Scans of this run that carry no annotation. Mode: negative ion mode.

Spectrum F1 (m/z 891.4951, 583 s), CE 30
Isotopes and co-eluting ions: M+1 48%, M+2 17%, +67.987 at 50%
(93.0948 4), (108.8500 3), (112.9855 5), (145.0616 6), (281.2492 6), (394.3110 4), (420.3694 4), (435.3421 4), (456.9136 4), (548.5259 4), (630.1889 4), (669.5272 4), (687.5322 100), (751.2964 4), (781.1140 4), (851.7783 4)

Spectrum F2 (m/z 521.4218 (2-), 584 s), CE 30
(83.5775 3), (88.0889 3), (112.9856 100), (117.2937 3), (121.6963 3), (134.3833 3), (148.8205 5), (148.8264 5), (148.8326 16), (148.8389 6), (148.8444 5), (148.8503 4), (148.8564 3), (151.6964 3), (156.8619 3), (164.3878 3), (173.4855 8), (180.9731 28), (220.7381 3), (221.0581 3), (227.2018 43), (232.7944 3), (239.1652 4), (242.5540 3), (248.9607 48), (275.2019 5), (281.2497 5), (293.2131 12), (311.2236 11), (316.9486 9), (392.5704 3), (435.6591 3), (474.4977 4), (521.4236 9), (525.4622 3), (942.0776 3)

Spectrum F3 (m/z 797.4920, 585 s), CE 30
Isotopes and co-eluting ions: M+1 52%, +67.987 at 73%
(145.0613 8), (146.1734 5), (183.8695 6), (198.0062 6), (255.2323 6), (279.2321 23), (280.2363 9), (499.6060 5), (653.5079 6), (661.5169 100), (794.6158 5)

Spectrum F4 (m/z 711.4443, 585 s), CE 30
(76.9948 7), (102.9172 6), (112.9857 22), (129.0111 6), (202.0533 7), (221.1295 6), (251.2028 15), (253.2172 46), (254.2217 28), (277.2176 100), (278.2210 84), (278.7050 7), (279.2334 33), (280.2367 9), (295.2289 17), (331.7149 7), (407.3287 7), (407.3607 7), (407.3892 9), (575.4683 11), (597.4531 20), (641.0945 7), (645.0799 6), (663.7787 6)

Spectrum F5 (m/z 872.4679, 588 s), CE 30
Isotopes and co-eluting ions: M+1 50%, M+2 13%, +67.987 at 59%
(112.9854 3), (140.0115 2), (196.0380 2), (277.2175 100), (279.2332 67), (456.2538 1), (458.2688 1), (474.2642 3), (476.2783 6), (736.4933 23)

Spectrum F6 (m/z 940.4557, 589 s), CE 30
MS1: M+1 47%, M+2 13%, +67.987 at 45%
(112.9855 17), (196.0380 3), (271.2854 2), (277.2175 100), (279.2332 70), (407.4933 3), (423.9684 2), (474.2632 3), (476.2794 5), (506.9415 3), (521.7344 3), (736.4928 35)

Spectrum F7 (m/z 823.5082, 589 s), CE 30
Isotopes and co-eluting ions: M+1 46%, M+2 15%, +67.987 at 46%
(93.9755 6), (145.0613 8), (158.8486 6), (209.9148 6), (277.2175 16), (279.2332 10), (312.2521 6), (406.9346 8), (618.4670 6), (674.9935 8), (686.4921 8), (687.5327 100)

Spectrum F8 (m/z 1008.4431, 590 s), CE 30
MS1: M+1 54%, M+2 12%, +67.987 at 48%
(95.8826 9), (112.9855 45), (277.2174 100), (279.2322 54), (370.4088 8), (475.1713 8), (664.1526 9), (716.3017 8), (736.4923 48), (910.4129 9)

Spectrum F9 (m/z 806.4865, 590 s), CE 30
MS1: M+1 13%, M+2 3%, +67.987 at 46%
(117.0294 6), (125.0264 6), (145.0014 6), (269.3263 6), (277.2175 100), (278.2210 100), (279.2243 19), (279.2331 47), (280.2365 79), (281.2396 26), (409.1709 12), (688.4109 7), (738.5026 20)

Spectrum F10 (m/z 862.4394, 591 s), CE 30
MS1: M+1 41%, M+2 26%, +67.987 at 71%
(108.0395 15), (132.1711 13), (194.9615 17), (277.2175 100), (279.2330 89), (286.9444 15), (313.3788 18), (407.6525 17), (487.1524 15), (590.8375 15), (672.5754 16), (716.8026 16), (720.3008 14), (736.4883 29), (769.7599 16), (794.4529 20)

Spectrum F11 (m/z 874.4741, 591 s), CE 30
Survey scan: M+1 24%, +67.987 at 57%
(139.0260 19), (152.0462 21), (249.1118 19), (260.2012 21), (262.1127 19), (270.2249 19), (277.2177 87), (278.2214 100), (279.2337 40), (280.2368 60), (281.2401 25), (406.7880 28), (464.9020 20), (616.9912 20), (658.1219 19), (738.4990 29)

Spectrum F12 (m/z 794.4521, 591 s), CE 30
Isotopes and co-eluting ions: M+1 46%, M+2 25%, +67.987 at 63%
(117.9195 5), (148.8104 8), (148.8166 11), (148.8225 13), (148.8281 11), (148.8349 27), (148.8408 12), (148.8466 12), (148.8525 8), (277.2173 100), (279.2331 81), (339.3615 6), (348.1143 6), (366.3428 6), (368.3507 7), (385.8361 7), (467.3947 7), (663.5236 7), (736.4882 10)

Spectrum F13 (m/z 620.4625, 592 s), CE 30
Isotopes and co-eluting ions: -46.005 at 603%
(102.8664 2), (180.0172 3), (180.8694 3), (185.1798 3), (275.2014 5), (276.2052 4), (279.2331 100), (280.2365 96), (293.2122 24), (294.2157 22), (311.2226 25), (312.2266 28), (411.0027 3), (457.6672 3), (574.4560 18), (596.0656 3)

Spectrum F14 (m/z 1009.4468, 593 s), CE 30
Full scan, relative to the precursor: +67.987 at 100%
(112.9855 41), (129.0317 21), (147.1501 20), (148.8129 41), (148.8214 70), (148.8305 100), (148.8410 71), (148.8500 63), (148.8585 28), (148.8679 20), (148.8848 23), (258.7934 24), (277.2172 39), (279.2331 32), (419.0786 26), (477.2688 20), (480.1340 22), (512.5590 19), (515.4010 30), (623.8922 25), (755.2025 23), (790.3976 25)

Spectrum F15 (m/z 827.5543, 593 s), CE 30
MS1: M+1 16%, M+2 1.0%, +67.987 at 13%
(139.0354 4), (168.0431 7), (277.2173 86), (278.2209 100), (279.2217 19), (279.2331 59), (280.2373 90), (281.2393 46), (282.2420 8), (364.9223 3), (387.9768 4), (423.0595 4), (457.9876 4), (622.8895 4), (673.6620 4), (767.5338 16)

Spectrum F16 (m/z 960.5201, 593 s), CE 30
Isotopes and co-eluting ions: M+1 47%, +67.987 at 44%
(95.0234 2), (112.9856 100), (135.0474 2), (180.9724 3), (277.2179 4), (391.4207 2), (407.4488 2), (407.4862 3), (517.3202 2), (579.9634 2), (915.3912 2), (928.9033 2)

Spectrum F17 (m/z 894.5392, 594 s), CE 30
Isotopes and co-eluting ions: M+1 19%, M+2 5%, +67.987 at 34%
(76.9890 6), (112.9855 100), (113.9888 10), (114.9895 13), (186.8493 6), (191.9700 6), (211.7748 7), (334.1721 7)

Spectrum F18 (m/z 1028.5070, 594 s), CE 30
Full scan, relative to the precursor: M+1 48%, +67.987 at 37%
(112.9856 100), (118.0398 4), (135.0172 4), (180.9730 7), (409.9607 5), (495.7759 5), (513.3575 4), (616.4639 5), (728.9189 5), (1015.7812 5)

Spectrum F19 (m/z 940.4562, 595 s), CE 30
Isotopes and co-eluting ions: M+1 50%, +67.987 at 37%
(112.9856 11), (168.0824 8), (220.1286 10), (277.2177 100), (279.2328 81), (286.2641 9), (406.8916 11), (736.4910 32), (869.2511 10)

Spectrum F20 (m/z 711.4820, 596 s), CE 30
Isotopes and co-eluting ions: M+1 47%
(87.0493 14), (153.0248 14), (156.9370 13), (168.0429 17), (173.1137 16), (253.2178 40), (277.2174 100), (278.2206 78), (279.2339 21), (280.2367 27), (295.2277 24), (322.0160 15), (324.6561 15), (354.1678 14), (374.9866 16), (406.2451 18), (455.7753 15), (542.4252 16), (659.2674 16), (659.5126 53), (661.5199 19)

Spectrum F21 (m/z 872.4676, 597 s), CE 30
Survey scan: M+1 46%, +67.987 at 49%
(140.0114 4), (145.1227 3), (241.7929 3), (277.2175 100), (279.2330 70), (474.2636 3), (476.2798 6), (656.0447 3), (736.4922 23)

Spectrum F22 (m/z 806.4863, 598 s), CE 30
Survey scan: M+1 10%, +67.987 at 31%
(76.9953 12), (136.8261 12), (168.9414 12), (277.2175 96), (278.2212 100), (279.2331 49), (280.2367 72), (281.2393 24), (298.2216 12), (342.0349 13), (378.8391 12), (402.9989 11), (716.1669 13)

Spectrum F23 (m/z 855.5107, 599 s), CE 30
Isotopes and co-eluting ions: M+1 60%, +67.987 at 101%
(112.9855 100), (250.9490 6), (262.7421 7), (368.2262 9), (452.2896 7), (567.5880 8), (659.5121 15), (699.9946 8), (742.0034 9), (780.9607 8)

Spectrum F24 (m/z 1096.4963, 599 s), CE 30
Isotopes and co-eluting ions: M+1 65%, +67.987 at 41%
(112.9855 100), (138.8223 7), (147.9083 7), (180.9725 15), (248.9604 10), (300.7701 8), (427.3015 10), (544.3746 10), (592.6686 8), (726.1169 8), (787.0360 9), (850.5701 9), (947.6185 9)

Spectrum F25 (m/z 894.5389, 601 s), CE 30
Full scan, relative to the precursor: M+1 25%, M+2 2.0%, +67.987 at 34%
(78.8720 6), (112.9856 100), (113.9889 8), (132.0096 5), (144.1854 5), (192.0497 5), (236.7979 5), (406.6831 10), (406.7132 8)

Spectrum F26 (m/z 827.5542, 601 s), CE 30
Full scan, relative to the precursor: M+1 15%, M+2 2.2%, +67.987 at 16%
(78.0290 4), (117.9758 4), (168.0428 5), (175.1208 4), (277.2174 84), (278.2208 100), (279.2215 30), (279.2333 66), (280.2374 94), (281.2394 48), (282.2423 13), (297.1931 4), (395.0219 5), (413.2084 5), (502.7498 5), (506.3133 5), (515.9212 5), (554.7729 5), (644.5158 4), (767.5298 20)

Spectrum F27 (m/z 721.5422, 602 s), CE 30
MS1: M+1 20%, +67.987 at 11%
(78.9586 4), (116.0014 2), (126.9372 2), (168.0432 19), (169.0467 3), (261.1357 2), (344.2797 1), (377.0315 2), (431.4408 2), (576.6664 2), (659.5174 3), (660.5160 9), (661.4540 3), (661.5206 100), (661.5862 3), (671.5095 2)

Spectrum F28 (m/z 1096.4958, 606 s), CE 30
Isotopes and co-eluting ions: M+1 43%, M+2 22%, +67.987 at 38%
(112.9855 100), (180.9728 16), (190.0456 10), (213.7613 9), (407.0277 9), (600.1725 9), (659.7954 11), (790.3610 10), (822.4468 10), (924.3922 9), (1093.3761 10)

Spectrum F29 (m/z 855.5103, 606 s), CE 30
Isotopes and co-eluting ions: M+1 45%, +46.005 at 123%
(110.8582 8), (112.9856 100), (133.0027 7), (232.7634 7), (279.2313 8), (295.3598 8), (653.4170 9), (659.5150 12)

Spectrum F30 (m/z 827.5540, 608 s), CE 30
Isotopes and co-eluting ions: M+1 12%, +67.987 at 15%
(113.9682 10), (135.0965 10), (152.9963 12), (247.0406 10), (266.1735 10), (267.1893 9), (277.2171 70), (278.2208 78), (279.2352 100), (280.2378 98), (281.2381 47), (293.2855 9), (306.3616 10), (401.9848 11), (406.1391 16), (487.6985 10), (502.2522 9), (608.2984 10), (767.5258 13), (815.0953 10)

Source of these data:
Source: Helicoverpa armigera
Mass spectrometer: Thermo Fusion Tribrid Orbitrap
Treatment: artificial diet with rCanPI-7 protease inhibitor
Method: negative mode
Time: mid response (12-24 h)
Medium: artificial diet
Material: whole larvae
Sample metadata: sample source: Mid
Project: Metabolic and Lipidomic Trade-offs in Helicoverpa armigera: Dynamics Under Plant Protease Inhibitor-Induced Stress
